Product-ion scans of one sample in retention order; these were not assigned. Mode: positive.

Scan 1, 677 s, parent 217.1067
ions = [(97.9943, 10), (104.0079, 12), (128.9816, 10), (129.9710, 10), (130.9031, 15), (134.0988, 10), (158.9597, 9), (159.9373, 6), (167.0750, 11), (174.9867, 11), (175.0104, 4), (176.9641, 6), (200.0253, 7), (217.1042, 100)]

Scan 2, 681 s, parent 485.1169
ions = [(109.1003, 12), (118.9177, 10), (255.1391, 9), (264.8750, 10), (291.8724, 11), (316.9261, 12), (333.0517, 11), (338.3864, 10), (344.8936, 10), (373.8972, 11), (416.8406, 12), (427.3238, 17), (429.4740, 13), (436.8924, 11), (450.2460, 9), (461.2967, 8), (461.9039, 11), (485.1115, 100)]

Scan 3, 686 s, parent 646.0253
ions = [(285.2441, 15), (311.2587, 7), (339.2912, 7), (345.7549, 8), (354.8923, 8), (356.9160, 6), (370.8096, 10), (405.8859, 9), (408.2509, 8), (437.8454, 7), (486.9437, 7), (506.8706, 9), (560.2483, 9), (561.8038, 10), (573.8445, 7), (644.0070, 100), (644.4422, 9), (646.0295, 7)]

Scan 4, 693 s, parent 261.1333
ions = [(157.0035, 7), (180.9897, 16), (190.2045, 13), (196.0093, 9), (203.1333, 8), (217.0234, 12), (220.1689, 5), (259.2914, 12), (261.1321, 100)]

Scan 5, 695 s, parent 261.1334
ions = [(198.9514, 9), (207.8749, 6), (218.0037, 7), (233.1501, 11), (238.9504, 7), (248.1306, 5), (261.1296, 100)]

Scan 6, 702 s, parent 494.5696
ions = [(158.9623, 12), (178.8835, 11), (224.9132, 13), (242.2784, 14), (360.8888, 13), (371.2621, 14), (373.2550, 12), (391.8363, 13), (411.9064, 13), (426.9784, 8), (430.1219, 21), (449.1742, 11), (450.8883, 10), (452.2373, 10), (455.1368, 10), (473.1697, 11), (492.5240, 14), (494.5677, 100)]

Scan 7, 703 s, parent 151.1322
ions = [(93.0690, 1), (106.0632, 2), (107.0753, 2), (120.0804, 8), (121.0848, 2), (122.0972, 2), (134.0960, 30), (135.1043, 100), (136.1071, 14), (148.1107, 2), (151.1310, 15)]

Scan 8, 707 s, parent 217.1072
ions = [(117.9626, 7), (129.1152, 10), (133.9330, 7), (138.0945, 7), (165.0925, 7), (165.9580, 8), (175.1422, 11), (193.1474, 7), (196.9608, 7), (204.1474, 12), (215.0929, 5), (215.1308, 6), (217.1035, 100)]

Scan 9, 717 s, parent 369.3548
ions = [(105.0728, 8), (119.0833, 16), (121.1016, 11), (135.1169, 15), (147.1166, 14), (149.1290, 11), (161.1320, 20), (163.1428, 8), (175.1472, 11), (184.0712, 10), (189.1624, 13), (190.1664, 12), (215.1814, 9), (229.1970, 14), (233.2264, 14), (273.2570, 8), (287.2737, 9), (369.3503, 100)]

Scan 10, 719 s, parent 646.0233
ions = [(149.0087, 8), (255.1997, 7), (285.2399, 8), (312.2599, 7), (408.7702, 6), (409.9298, 7), (438.2999, 9), (450.8885, 6), (519.7666, 6), (520.9470, 8), (539.0668, 8), (575.8348, 6), (584.7951, 7), (596.1790, 7), (600.7555, 6), (604.7669, 6), (644.0094, 100), (646.0147, 15)]

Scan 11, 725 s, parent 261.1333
ions = [(125.8903, 8), (128.8912, 7), (156.9588, 11), (174.0088, 7), (203.1420, 6), (203.9057, 8), (204.1502, 7), (204.8389, 5), (221.1564, 5), (223.9412, 10), (233.1047, 8), (248.1308, 6), (259.0911, 10), (259.2852, 6), (261.1304, 100)]

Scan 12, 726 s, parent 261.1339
ions = [(133.9698, 6), (150.1209, 10), (158.8945, 10), (177.8920, 8), (211.9521, 11), (222.1787, 6), (237.9026, 6), (237.9948, 11), (242.9356, 7), (248.1308, 9), (255.9759, 8), (259.0895, 10), (261.1320, 100)]

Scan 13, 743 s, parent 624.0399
ions = [(254.9261, 4), (289.9427, 2), (290.9287, 3), (331.9560, 4), (349.9600, 2), (351.9584, 5), (352.9469, 2), (393.9726, 5), (413.9758, 4), (415.9743, 3), (455.9878, 6), (475.9886, 5), (477.9897, 8), (540.0040, 13), (541.0062, 2), (558.0141, 5), (622.0278, 100), (624.0347, 5)]

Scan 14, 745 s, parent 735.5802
ions = [(107.9683, 11), (109.1024, 10), (184.0736, 100), (185.0749, 18), (202.9888, 9), (220.1719, 10), (244.9808, 10), (296.9021, 9), (386.8099, 10), (392.8296, 9), (590.5356, 11), (591.5528, 9), (592.5792, 9), (594.5760, 9), (628.0375, 9), (731.5564, 15), (733.5754, 15), (735.5720, 25)]

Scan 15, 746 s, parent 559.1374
ions = [(134.9923, 100), (152.9530, 77), (184.8875, 73), (220.9346, 73), (242.8363, 69), (265.2672, 87), (267.9932, 54), (288.9153, 79), (336.9384, 79), (362.9270, 70), (369.3550, 72), (389.2564, 61), (442.8111, 61), (454.7633, 86), (474.7945, 59), (509.8190, 55), (551.2128, 56), (556.4818, 65)]

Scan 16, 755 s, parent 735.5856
ions = [(95.0828, 10), (120.9316, 10), (126.0020, 9), (141.0948, 10), (158.9698, 9), (163.0710, 10), (181.0246, 11), (184.0736, 100), (185.0814, 17), (324.9014, 10), (482.3612, 10), (541.8658, 11), (591.5613, 13), (592.5693, 21), (617.5338, 10), (719.6686, 10), (732.5910, 10), (735.5873, 17)]

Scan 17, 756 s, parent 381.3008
ions = [(137.9612, 86), (174.9921, 64), (185.0743, 83), (193.0617, 70), (226.9639, 79), (227.9379, 79), (244.0567, 52), (301.2146, 64), (312.2809, 81), (313.3263, 86), (316.9901, 87), (320.8604, 49), (335.2565, 81), (337.8487, 51), (341.2408, 52), (369.0147, 100)]

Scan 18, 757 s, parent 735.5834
ions = [(107.9663, 9), (124.9973, 18), (158.9623, 11), (184.0721, 100), (185.0824, 11), (289.2841, 11), (381.3012, 26), (469.9156, 10), (526.8777, 9), (531.9468, 9), (590.5593, 20), (591.5668, 28), (592.5717, 17), (616.3079, 10), (669.7656, 10), (692.3312, 11), (731.5845, 10), (732.5960, 13)]

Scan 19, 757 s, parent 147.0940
ions = [(103.9566, 22), (105.0434, 9), (105.9508, 14), (106.0005, 9), (106.0640, 13), (120.0788, 27), (121.0870, 12), (121.9668, 29), (123.9662, 11), (123.9884, 14), (131.9648, 31), (132.0625, 13), (132.9720, 11), (133.0894, 13), (133.9653, 13), (134.0984, 56), (135.1038, 100), (135.8886, 10)]

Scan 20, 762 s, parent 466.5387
ions = [(96.9550, 8), (113.1303, 4), (139.0762, 6), (216.9416, 4), (220.0658, 8), (226.0430, 9), (226.9445, 6), (239.2308, 7), (260.9481, 8), (284.8804, 6), (285.7982, 6), (380.9381, 8), (395.9760, 4), (443.8463, 5), (449.8158, 8), (464.4228, 8), (466.5339, 100)]

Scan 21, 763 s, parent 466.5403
ions = [(135.0038, 81), (184.0739, 100), (185.8928, 71), (195.0411, 74), (226.9564, 66), (243.2832, 74), (266.8058, 49), (270.9895, 99), (330.9161, 96), (435.3092, 54), (443.2258, 46)]

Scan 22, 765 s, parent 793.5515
ions = [(146.9834, 32), (174.9525, 16), (184.0719, 54), (304.9008, 13), (454.2283, 16), (542.4913, 35), (543.5029, 33), (544.4987, 22), (666.4796, 35), (667.4708, 14), (667.5070, 15), (725.5563, 100), (726.5609, 27), (727.5606, 22), (729.1277, 13), (789.6900, 16), (790.6229, 14), (791.5566, 14)]

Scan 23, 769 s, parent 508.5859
ions = [(112.9545, 9), (124.9986, 11), (146.0570, 10), (158.9622, 9), (195.0576, 8), (196.0289, 9), (200.9492, 9), (204.9556, 13), (218.0802, 9), (218.9245, 6), (226.9682, 9), (265.2690, 11), (270.3116, 8), (284.9002, 9), (352.9305, 8), (414.9613, 6), (439.2207, 8), (508.5821, 100)]

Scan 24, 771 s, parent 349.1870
ions = [(95.0866, 7), (125.0002, 16), (143.0780, 10), (149.1325, 6), (157.0610, 10), (184.0733, 100), (185.0742, 15), (218.8686, 6), (233.9288, 7), (236.9305, 6), (238.9136, 13), (256.2641, 21), (264.2676, 61), (265.2684, 11), (267.0993, 6), (329.2816, 7), (343.2906, 10), (349.1875, 30)]

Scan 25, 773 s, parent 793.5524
ions = [(146.9811, 24), (184.0733, 27), (421.8332, 10), (520.5103, 11), (521.5234, 10), (542.4896, 100), (543.4966, 65), (544.4881, 11), (544.5179, 14), (605.5447, 11), (666.4902, 22), (667.4802, 17), (725.5574, 89), (726.5578, 33), (727.5485, 26), (727.5564, 21), (789.8974, 11), (793.5469, 33)]

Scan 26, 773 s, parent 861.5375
ions = [(184.0733, 52), (216.9255, 15), (244.9779, 14), (294.1244, 13), (298.2825, 14), (314.9913, 20), (327.2193, 14), (542.4899, 46), (543.4775, 25), (544.4878, 18), (666.4830, 36), (667.4921, 19), (673.6134, 13), (677.5396, 19), (725.5552, 100), (726.5593, 25), (858.5798, 17), (861.5280, 18)]

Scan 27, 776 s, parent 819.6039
ions = [(181.0407, 9), (184.0723, 100), (185.0710, 15), (310.9530, 10), (374.9141, 9), (378.2726, 8), (390.9270, 8), (488.8079, 8), (552.3769, 15), (617.4077, 9), (661.4796, 10), (664.4506, 10), (725.5490, 8), (749.5262, 12), (815.6977, 16), (816.7084, 11), (817.6761, 18), (819.5943, 22)]

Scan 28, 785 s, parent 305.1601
ions = [(173.0756, 14), (237.1422, 14), (244.9344, 7), (259.1125, 9), (285.2736, 15), (300.8695, 8), (303.1348, 8), (303.1868, 13), (305.1563, 100)]

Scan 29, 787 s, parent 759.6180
ions = [(135.0025, 13), (146.9815, 19), (174.9527, 12), (184.0730, 100), (185.0775, 16), (185.9906, 13), (200.9519, 20), (226.9551, 12), (264.9789, 12), (284.9510, 12), (293.2480, 11), (465.2123, 15), (552.8497, 14), (554.8449, 11), (697.4940, 12), (723.8608, 11), (725.5515, 15), (757.5682, 12)]

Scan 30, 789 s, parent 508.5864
ions = [(226.9595, 5), (239.9547, 5), (254.2515, 12), (315.2635, 4), (338.2843, 6), (357.8307, 7), (367.8460, 6), (369.8833, 5), (373.2245, 4), (395.7267, 7), (440.8991, 5), (471.7987, 5), (489.2439, 6), (489.5477, 9), (497.4303, 7), (502.7352, 5), (506.5577, 6), (508.5803, 100)]

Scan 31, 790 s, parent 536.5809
ions = [(129.9896, 9), (158.9625, 11), (226.9544, 9), (252.8717, 9), (280.2839, 8), (282.3000, 8), (284.2943, 17), (286.1786, 9), (308.3408, 9), (328.2212, 9), (371.2780, 11), (371.7766, 11), (383.2179, 8), (465.2426, 8), (476.9701, 9), (493.5454, 9), (534.6175, 8), (536.5768, 100)]

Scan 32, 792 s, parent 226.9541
ions = [(116.9513, 37), (145.9586, 32), (158.9649, 100), (161.9674, 41), (167.1833, 52), (184.0955, 32), (184.2082, 37), (186.9553, 39), (186.9825, 40), (209.0792, 36), (212.9908, 22), (225.1402, 57), (225.1940, 43)]

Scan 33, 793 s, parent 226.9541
ions = [(90.9752, 100), (115.9610, 85), (145.9298, 71), (145.9538, 47), (158.9669, 68), (167.0701, 61), (167.1419, 92), (167.1782, 75), (170.1531, 64), (184.2021, 97), (184.9877, 97), (185.0473, 64), (186.9605, 80), (212.1262, 98)]

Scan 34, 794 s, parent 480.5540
ions = [(155.0598, 17), (226.9565, 26), (238.0963, 14), (256.3047, 17), (266.2893, 17), (331.0285, 12), (365.8715, 10), (398.1413, 11), (411.0872, 12), (411.3415, 12), (415.2822, 7), (424.3386, 10), (474.2833, 10), (477.3307, 9), (477.7569, 9), (478.3313, 11), (480.5483, 100)]

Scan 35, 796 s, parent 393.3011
ions = [(103.0523, 7), (104.1096, 10), (107.9664, 7), (149.0245, 20), (167.0367, 6), (184.0767, 11), (226.9446, 7), (240.9145, 6), (264.2685, 14), (265.9583, 9), (279.1755, 8), (302.9270, 5), (330.0046, 8), (363.1662, 7), (368.1897, 7), (391.1791, 5), (391.2893, 7), (393.2964, 100)]

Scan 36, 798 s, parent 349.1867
ions = [(124.9989, 22), (178.0223, 11), (184.0759, 24), (185.0729, 15), (201.1785, 11), (236.9309, 18), (250.8660, 14), (264.2700, 7), (266.9589, 7), (275.9263, 7), (303.8977, 10), (331.1771, 11), (344.1886, 11), (345.1566, 7), (346.1889, 5), (349.1825, 100)]

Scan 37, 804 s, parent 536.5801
ions = [(158.9575, 7), (184.8872, 17), (195.0385, 7), (264.2711, 10), (270.3088, 7), (284.2930, 24), (285.2906, 10), (312.3448, 8), (318.8000, 8), (336.9680, 6), (383.4206, 7), (400.9102, 9), (439.4807, 6), (492.5636, 7), (506.2893, 7), (507.2301, 7), (519.6037, 8), (536.5754, 100)]

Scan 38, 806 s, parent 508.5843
ions = [(107.9727, 7), (135.0017, 4), (158.9651, 5), (173.0732, 4), (189.0047, 4), (190.8176, 4), (217.0884, 5), (226.9529, 5), (256.3140, 4), (265.9519, 5), (272.3217, 5), (284.3301, 4), (304.9847, 4), (377.7175, 5), (443.2935, 4), (505.5016, 5), (506.5828, 5), (508.5795, 100)]

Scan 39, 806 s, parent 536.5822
ions = [(135.0003, 8), (136.0141, 9), (200.9556, 6), (216.0604, 6), (264.2718, 5), (266.2863, 6), (267.8702, 6), (282.2837, 7), (284.2944, 27), (285.2953, 6), (354.3759, 6), (401.9351, 5), (428.1355, 6), (437.1762, 6), (445.2525, 6), (452.4878, 6), (453.7884, 5), (536.5748, 100)]

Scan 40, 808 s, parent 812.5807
ions = [(98.9819, 1), (135.1079, 1), (149.9552, 1), (150.1273, 100), (151.1300, 11), (152.1370, 1), (184.0728, 24), (185.0777, 2), (186.0787, 1), (226.9497, 1), (294.9373, 1), (388.8797, 1), (609.9069, 1), (610.9050, 1), (627.5319, 2), (796.6574, 1), (809.5891, 6), (810.5927, 3)]

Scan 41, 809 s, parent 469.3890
ions = [(135.0016, 12), (200.9498, 7), (207.8955, 9), (216.9270, 7), (221.2306, 7), (226.9535, 14), (232.1578, 12), (243.2864, 11), (265.9649, 6), (270.9634, 5), (336.9386, 9), (442.8867, 7), (453.3259, 9), (466.5261, 30), (467.2362, 7), (467.5340, 33), (467.7956, 9), (469.3871, 100)]

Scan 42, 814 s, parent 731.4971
ions = [(184.0718, 12), (226.9555, 4), (495.2705, 5), (551.3278, 7), (587.5335, 4), (588.5472, 4), (589.5476, 10), (590.5539, 4), (591.5667, 5), (664.4419, 4), (684.4415, 5), (685.4387, 7), (686.4352, 100), (687.4407, 86), (688.4406, 25), (689.4294, 5), (727.9656, 9), (731.4904, 7)]

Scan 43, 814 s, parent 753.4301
ions = [(147.9804, 11), (168.1676, 11), (184.0765, 10), (226.9486, 15), (398.8681, 11), (421.3019, 13), (480.9680, 10), (524.3272, 13), (568.5112, 14), (582.4006, 11), (617.4952, 14), (685.4354, 100), (686.4401, 39), (687.4431, 25), (691.4273, 11), (750.5077, 10), (751.5526, 16), (753.4250, 34)]

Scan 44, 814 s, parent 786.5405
ions = [(108.0820, 13), (115.9481, 15), (122.0963, 72), (123.0975, 27), (124.0873, 15), (184.0728, 100), (185.0700, 14), (186.0781, 14), (216.9240, 16), (226.9518, 18), (302.8852, 12), (346.8962, 13), (551.3063, 16), (609.3957, 13), (663.4407, 13), (664.4501, 14), (725.5453, 13), (784.5798, 13)]

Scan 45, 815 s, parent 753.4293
ions = [(135.0038, 8), (145.9994, 8), (183.1812, 9), (260.9479, 8), (265.9742, 8), (280.8870, 8), (328.9315, 9), (500.2347, 9), (617.5070, 17), (619.5351, 12), (685.0247, 10), (685.4338, 100), (686.4370, 50), (687.4470, 19), (688.4489, 8), (751.5392, 10), (751.5866, 9), (753.4193, 36)]

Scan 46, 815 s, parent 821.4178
ions = [(151.1306, 8), (161.1124, 12), (162.1127, 7), (164.1452, 13), (184.0739, 11), (200.9518, 9), (226.9529, 9), (235.0962, 7), (284.9139, 7), (286.9499, 7), (330.9233, 8), (392.3132, 8), (421.2365, 7), (508.3192, 7), (569.5147, 9), (685.4365, 100), (686.4432, 39), (687.4426, 23)]

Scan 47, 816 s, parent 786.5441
ions = [(122.0959, 55), (123.0957, 23), (124.0884, 31), (125.1056, 10), (184.0744, 100), (185.0816, 15), (200.9516, 16), (226.9594, 10), (332.8921, 10), (515.8989, 10), (529.7596, 10), (551.3296, 10), (647.8958, 12), (650.4180, 15), (651.8640, 12), (716.7672, 11), (742.0281, 11), (784.5917, 13)]

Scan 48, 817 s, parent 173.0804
ions = [(135.1033, 9), (146.0885, 8), (148.9722, 7), (159.0979, 9), (171.1123, 9), (173.0787, 100)]

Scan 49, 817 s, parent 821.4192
ions = [(135.0039, 8), (150.1259, 10), (157.0836, 9), (161.1068, 30), (163.1143, 8), (164.1405, 12), (184.0658, 9), (195.0384, 8), (437.8792, 8), (511.1771, 8), (542.5148, 8), (570.5079, 8), (614.8218, 8), (685.4379, 100), (686.4427, 39), (687.4437, 11), (817.6769, 11), (819.5924, 9)]

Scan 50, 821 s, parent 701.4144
ions = [(135.0025, 14), (158.9621, 16), (184.0723, 100), (295.1491, 11), (311.2970, 11), (319.2334, 12), (391.9586, 9), (430.9160, 18), (498.8973, 13), (559.5235, 9), (563.5368, 16), (564.5555, 16), (565.3382, 11), (607.3879, 9), (636.1085, 10), (639.5312, 8), (685.4312, 9), (701.4167, 32)]

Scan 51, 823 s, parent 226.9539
ions = [(97.1021, 43), (115.9632, 46), (116.9684, 41), (126.9646, 61), (152.1027, 38), (156.0652, 32), (158.9624, 100), (167.1602, 38), (170.0857, 45), (183.0898, 49), (184.2022, 52), (185.2072, 32), (207.1815, 35), (209.1686, 48), (210.1108, 62), (211.1275, 41)]

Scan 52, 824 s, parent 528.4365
ions = [(129.9896, 34), (158.9610, 50), (191.9270, 44), (201.9584, 40), (243.0166, 44), (270.9800, 44), (287.9692, 34), (301.2944, 42), (328.9174, 35), (472.3957, 41), (480.5083, 38), (480.5409, 50), (482.5017, 56), (484.9529, 35), (507.9295, 48), (526.2846, 38), (526.3656, 41), (528.4317, 100)]

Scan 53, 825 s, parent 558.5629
ions = [(158.9600, 100), (226.9507, 80), (243.2121, 71), (312.0176, 76), (326.8994, 65), (352.8973, 61), (353.9040, 59), (354.8987, 67), (369.3440, 59), (404.9170, 64), (422.9543, 67), (490.9889, 68), (517.4964, 57), (520.5659, 60), (524.3370, 59), (554.7984, 59), (555.5598, 75), (556.5659, 63)]

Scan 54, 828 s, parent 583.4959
ions = [(134.9993, 10), (150.1259, 9), (158.9675, 11), (177.0200, 9), (177.0491, 10), (226.9416, 9), (226.9625, 11), (243.9425, 15), (264.2667, 10), (311.9273, 10), (379.8979, 10), (396.8399, 11), (413.9855, 9), (447.0723, 11), (580.4357, 11), (580.6732, 9), (581.4700, 13), (583.4888, 100)]

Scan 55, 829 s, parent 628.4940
ions = [(135.0032, 4), (150.1290, 9), (200.9538, 5), (242.9824, 4), (270.9767, 5), (290.1889, 4), (352.9200, 5), (353.9087, 5), (355.9473, 7), (356.2515, 4), (490.8566, 5), (560.4992, 100), (561.5019, 25), (561.5927, 4), (562.5053, 15), (567.0104, 4), (584.3770, 4), (626.3839, 5)]

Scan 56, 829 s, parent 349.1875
ions = [(98.0575, 8), (123.0816, 4), (150.1260, 10), (175.0423, 7), (202.8814, 9), (205.2011, 8), (307.1189, 4), (349.1831, 100)]

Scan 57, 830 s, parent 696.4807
ions = [(135.0086, 10), (150.1291, 15), (158.9640, 18), (164.0027, 9), (217.1148, 9), (226.9473, 10), (297.1633, 10), (311.2918, 18), (390.8920, 9), (477.8703, 10), (481.2727, 12), (558.9265, 12), (560.4999, 100), (561.1871, 18), (561.5081, 43), (692.5153, 12), (694.6063, 9), (694.9213, 12)]

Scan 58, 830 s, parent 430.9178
ions = [(90.9772, 10), (150.1257, 14), (158.9647, 13), (195.0331, 8), (226.2169, 12), (226.9527, 100), (227.9593, 12), (228.9566, 14), (259.9592, 13), (277.9335, 15), (362.9392, 11), (363.1211, 7), (364.9209, 8), (372.1761, 6), (387.0340, 10), (428.4486, 8), (429.3091, 24)]

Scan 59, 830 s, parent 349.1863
ions = [(96.0870, 9), (129.9874, 6), (320.1520, 7), (347.1601, 12), (349.1826, 100)]

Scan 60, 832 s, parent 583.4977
ions = [(137.0606, 7), (158.9659, 12), (244.9858, 8), (297.1703, 5), (299.9591, 5), (325.2141, 6), (333.1505, 6), (362.9222, 8), (380.9657, 5), (400.8586, 6), (468.4205, 5), (534.7834, 5), (536.5695, 8), (537.5713, 9), (553.5196, 6), (580.5649, 9), (581.2495, 6), (583.4899, 100)]

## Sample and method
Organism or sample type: Fusobacterium nucleatum
MS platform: maXis
Preparation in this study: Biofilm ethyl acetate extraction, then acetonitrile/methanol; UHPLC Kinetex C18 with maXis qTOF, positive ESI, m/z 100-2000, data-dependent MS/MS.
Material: biofilm extract
Project: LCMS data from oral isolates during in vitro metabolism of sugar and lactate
